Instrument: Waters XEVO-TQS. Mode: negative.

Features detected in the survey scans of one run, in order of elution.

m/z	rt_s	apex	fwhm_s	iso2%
256.526	215	2.1e6	37	-
210.753	217	6.8e6	29	-
210.689	217	5.9e6	29	-
284.438	217	5.2e6	34	-
478.275	217	4.1e6	63	-
210.561	217	3.8e6	26	-
210.497	217	3.8e6	29	-
211.713	217	3.7e6	11	-
296.666	217	3.6e6	42	-
478.659	217	3.2e6	42	-
478.915	217	2.4e6	24	-
338.533	217	2.3e6	18	-
451.454	217	2.0e6	21	-
116.576	220	1.1e7	129	-
211.073	220	9.6e6	29	-
211.009	220	9.4e6	24	-
211.265	220	9.1e6	21	-
211.137	220	8.4e6	26	-
210.817	220	7.4e6	24	-
210.945	220	6.8e6	29	-
210.881	220	6.7e6	18	-
210.625	220	5.8e6	32	-
61.643	220	5.3e6	55	-
211.329	220	4.6e6	37	-
221.700	220	4.1e6	11	-
256.142	220	4.0e6	50	-
221.572	220	3.6e6	18	-
211.393	220	3.3e6	37	-
211.457	220	3.2e6	18	-
326.305	220	2.8e6	26	-
210.433	220	2.5e6	29	-
225.861	220	2.2e6	29	-
254.670	222	1.1e7	42	-
62.219	222	2.6e6	82	-
211.649	222	1.8e6	21	-
311.646	222	1.7e6	26	-
233.031	225	3.2e6	16	-
115.360	225	2.4e6	53	-
365.163	225	1.8e6	13	-
326.498	225	1.6e6	18	-
114.336	228	6.3e6	129	-
146.987	228	4.1e6	69	-
314.718	228	1.8e6	26	-
179.382	230	4.3e6	124	-
123.299	230	3.2e6	53	-
213.249	230	2.4e6	63	-
294.681	230	2.3e6	34	-
294.745	230	1.7e6	16	-
211.201	233	5.8e6	32	-
127.909	233	2.7e6	37	-
146.539	233	2.7e6	32	-
207.296	233	2.6e6	34	-
205.183	233	2.3e6	47	-
365.419	233	1.6e6	34	-
205.247	236	5.6e6	47	-
207.872	236	4.7e6	61	-
305.052	236	2.8e6	29	-
305.628	236	2.2e6	16	-
204.223	238	8.2e6	58	-
303.708	238	3.5e6	16	-
201.150	238	3.2e6	42	-
299.162	238	2.8e6	40	-
304.924	238	2.1e6	24	-
304.860	238	2.0e6	21	-
303.259	238	1.8e6	21	-
338.533	238	1.5e6	18	-
305.500	238	1.5e6	18	-
123.811	241	1.2e7	26	-
298.714	241	3.7e6	40	-
298.522	241	3.5e6	34	-
299.034	241	3.3e6	40	-
127.652	241	2.3e6	58	-
201.214	241	2.3e6	40	-
124.259	244	3.8e6	58	-
207.424	244	3.6e6	50	-
200.958	244	3.5e6	40	-
127.781	244	3.4e6	45	-
200.829	244	3.3e6	37	-
201.278	244	2.9e6	37	-
201.086	244	2.9e6	45	-
298.586	244	2.3e6	40	-
128.037	244	2.3e6	18	-
217.539	244	2.2e6	21	-
450.622	246	1.1e7	13	-
450.814	246	9.5e6	11	-
450.494	246	8.1e6	11	-
450.558	246	7.8e6	18	-
450.430	246	7.4e6	13	-
450.686	246	7.3e6	16	-
200.573	246	2.0e6	37	-
298.842	249	4.8e6	32	-
208.128	249	3.8e6	47	-
200.894	249	3.6e6	42	-
299.226	249	2.8e6	24	-
115.936	249	2.4e6	24	-
116.000	249	2.3e6	16	-
304.604	249	1.9e6	24	-
180.919	249	1.6e6	24	-
115.296	251	9.1e6	76	-
217.347	251	7.4e6	37	-
201.022	251	3.8e6	42	-
292.505	251	2.6e6	32	-
200.637	251	2.1e6	37	-
179.511	251	1.7e6	24	-
206.143	254	1.1e7	50	-
117.153	254	1.1e7	129	-
214.402	254	1.1e7	58	-
205.311	254	8.9e6	63	-
212.481	254	8.8e6	58	-
117.217	254	8.7e6	129	-
215.170	254	7.3e6	29	-
214.274	254	6.5e6	50	-
207.616	254	4.5e6	50	-
204.287	254	4.2e6	34	-
298.778	254	3.9e6	40	-
301.659	254	2.7e6	21	-
217.987	254	2.6e6	21	-
115.872	254	2.2e6	32	-
218.051	254	2.1e6	37	-
115.808	254	2.0e6	16	-
218.691	254	1.7e6	32	-
203.326	257	1.1e7	47	-
215.106	257	9.8e6	53	-
216.386	257	9.5e6	37	-
123.555	257	8.9e6	53	-
206.207	257	8.4e6	50	-
213.121	257	8.2e6	45	-
207.744	257	6.5e6	50	-
303.772	257	5.5e6	11	-
207.680	257	4.9e6	66	-
312.606	257	4.1e6	16	-
303.644	257	3.8e6	21	-
301.787	257	3.6e6	18	-
294.937	257	3.6e6	21	-
314.590	257	3.6e6	18	-
116.128	257	3.4e6	34	-
299.098	257	3.4e6	40	-
301.723	257	3.3e6	18	-
223.557	257	3.2e6	29	-
312.798	257	3.0e6	16	-
207.488	257	2.9e6	116	-
301.531	257	2.8e6	16	-
314.847	257	2.7e6	24	-
208.192	257	2.7e6	47	-
216.258	257	2.4e6	18	-
217.859	257	2.4e6	37	-
256.334	257	2.4e6	21	-
292.377	257	2.4e6	34	-
301.915	257	2.2e6	21	-
478.019	257	2.1e6	24	-
298.394	257	2.1e6	29	-
293.145	257	1.8e6	18	-
212.993	259	1.2e7	45	-
116.512	259	9.5e6	129	-
212.289	259	7.7e6	24	-
125.604	259	7.5e6	53	-
208.064	259	5.2e6	37	-
294.617	259	5.0e6	34	-
207.936	259	4.8e6	40	-
303.708	259	4.7e6	18	-
295.001	259	4.6e6	21	-
312.734	259	4.6e6	16	-
203.198	259	4.4e6	32	-
303.451	259	4.3e6	21	-
303.836	259	4.2e6	21	-
292.312	259	4.0e6	18	-
292.697	259	4.0e6	34	-
301.403	259	3.6e6	18	-
292.761	259	3.5e6	21	-
303.964	259	3.0e6	18	-
296.666	259	2.9e6	24	-
301.595	259	2.9e6	18	-
293.017	259	2.9e6	50	-
175.029	259	2.9e6	18	-
218.755	259	2.6e6	21	-
61.771	259	2.5e6	16	-
301.211	259	2.0e6	16	-
218.883	259	1.6e6	16	-
212.545	262	1.1e7	50	-
213.057	262	1.1e7	50	-
212.417	262	9.9e6	58	-
212.353	262	8.0e6	55	-
203.262	262	6.5e6	53	-
207.808	262	4.9e6	55	-
208.000	262	4.6e6	50	-
294.681	262	4.6e6	21	-
294.809	262	4.4e6	42	-
206.271	262	4.4e6	40	-
294.745	262	4.2e6	21	-
294.553	262	4.2e6	24	-
295.065	262	4.0e6	16	-
294.425	262	3.9e6	21	-
298.906	262	3.8e6	37	-
294.361	262	3.4e6	32	-
314.910	262	3.3e6	24	-
301.851	262	3.1e6	16	-
314.718	262	3.0e6	21	-
314.334	262	2.9e6	16	-
292.633	262	2.9e6	37	-
314.462	262	2.8e6	21	-
